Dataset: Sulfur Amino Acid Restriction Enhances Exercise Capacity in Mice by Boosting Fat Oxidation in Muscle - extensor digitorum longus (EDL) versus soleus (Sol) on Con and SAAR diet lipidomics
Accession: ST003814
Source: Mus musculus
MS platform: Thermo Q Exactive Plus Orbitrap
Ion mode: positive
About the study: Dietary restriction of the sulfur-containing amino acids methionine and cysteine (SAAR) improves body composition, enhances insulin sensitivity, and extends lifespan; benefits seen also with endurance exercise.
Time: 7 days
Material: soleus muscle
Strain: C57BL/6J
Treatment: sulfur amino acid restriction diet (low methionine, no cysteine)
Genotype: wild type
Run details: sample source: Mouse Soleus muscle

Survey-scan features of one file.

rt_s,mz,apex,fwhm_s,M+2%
488,652.381,3.7e5,14,-
488,331.226,3.5e5,54,-
488,314.268,3.5e5,17,-
488,335.257,3.3e5,46,-
489,297.278,3.2e6,10,-
489,253.195,2.7e6,13,-
489,367.320,2.0e6,24,-
489,502.292,1.2e6,10,-
489,311.200,1.0e6,10,-
489,265.194,8.2e5,10,-
489,636.386,7.6e5,13,-
489,286.310,6.3e5,10,-
489,934.528,5.6e5,28,-
489,467.372,5.4e5,14,-
489,925.704,4.9e5,6,-
489,548.274,4.8e5,10,-
489,418.273,4.4e5,8,-
489,389.302,4.3e5,25,-
489,405.335,4.2e5,15,-
489,385.273,4.1e5,10,-
489,398.305,3.7e5,10,-
491,502.373,2.9e6,11,-
491,279.174,5.9e5,7,-
491,722.446,5.8e5,13,-
491,491.253,5.4e5,10,-
491,746.561,4.4e5,15,-
491,354.242,4.0e5,6,-
491,312.253,3.6e5,6,-
491,916.517,3.3e5,36,-
492,556.441,2.8e6,10,-
492,444.367,1.8e6,14,-
492,596.355,6.1e5,10,-
492,918.533,3.5e5,46,-
493,631.469,3.2e6,11,-
493,448.339,2.0e6,8,-
493,597.379,1.4e6,8,-
493,322.273,1.3e6,15,-
493,935.625,9.9e5,8,-
493,583.363,9.1e5,8,-
493,570.355,7.9e5,17,-
493,255.174,7.7e5,25,-
493,668.412,5.9e5,10,-
493,626.513,5.3e5,11,-
493,364.320,4.8e5,26,-
493,611.395,4.7e5,8,-
493,426.639,4.5e5,8,-
493,426.077,4.4e5,8,-
493,507.329,4.3e5,10,-
495,458.347,2.1e6,13,-
495,297.184,1.5e6,10,-
495,704.436,1.4e6,8,-
495,283.263,1.1e6,67,-
495,627.390,7.4e5,8,-
495,349.294,6.2e5,10,-
495,609.379,6.2e5,8,-
495,676.417,5.6e5,14,-
495,377.304,5.4e5,67,-
495,461.340,4.4e5,6,-
495,750.441,3.8e5,7,-
496,312.362,1.8e6,13,-
496,546.355,1.4e6,17,-
496,554.287,1.1e6,10,-
496,265.252,1.1e6,38,-
496,384.346,7.6e5,18,-
496,323.257,5.6e5,32,-
496,355.187,5.4e5,6,-
496,463.302,5.3e5,11,-
496,430.294,5.2e5,10,-
496,324.289,4.2e5,18,-
496,366.321,3.6e5,8,-
496,708.443,3.6e5,7,-
496,270.193,3.5e5,13,-
496,299.140,3.2e5,6,-
498,512.415,3.1e6,11,-
498,380.257,2.0e6,10,-
498,730.566,1.5e6,11,-
498,291.267,1.1e6,14,-
498,370.214,1.1e6,10,-
498,351.289,9.8e5,45,-
498,532.258,3.8e5,14,-
498,372.210,3.5e5,7,-
499,269.138,1.1e6,8,-
499,504.352,1.0e6,10,-
499,420.259,7.1e5,8,-
499,724.498,5.6e5,7,-
499,702.535,4.9e5,15,-
499,492.316,3.8e5,7,-
499,343.211,3.7e5,7,-
499,452.409,3.6e5,32,-
499,436.326,3.5e5,7,-
499,542.441,3.2e5,69,-
500,297.159,2.5e6,8,-
500,441.188,1.6e6,8,-
500,658.509,8.7e5,13,-
500,594.375,7.2e5,13,-
500,466.425,6.1e5,28,-
500,528.308,6.0e5,8,-
500,431.289,3.2e5,7,-
500,843.582,3.2e5,8,-
502,267.174,2.4e6,8,-
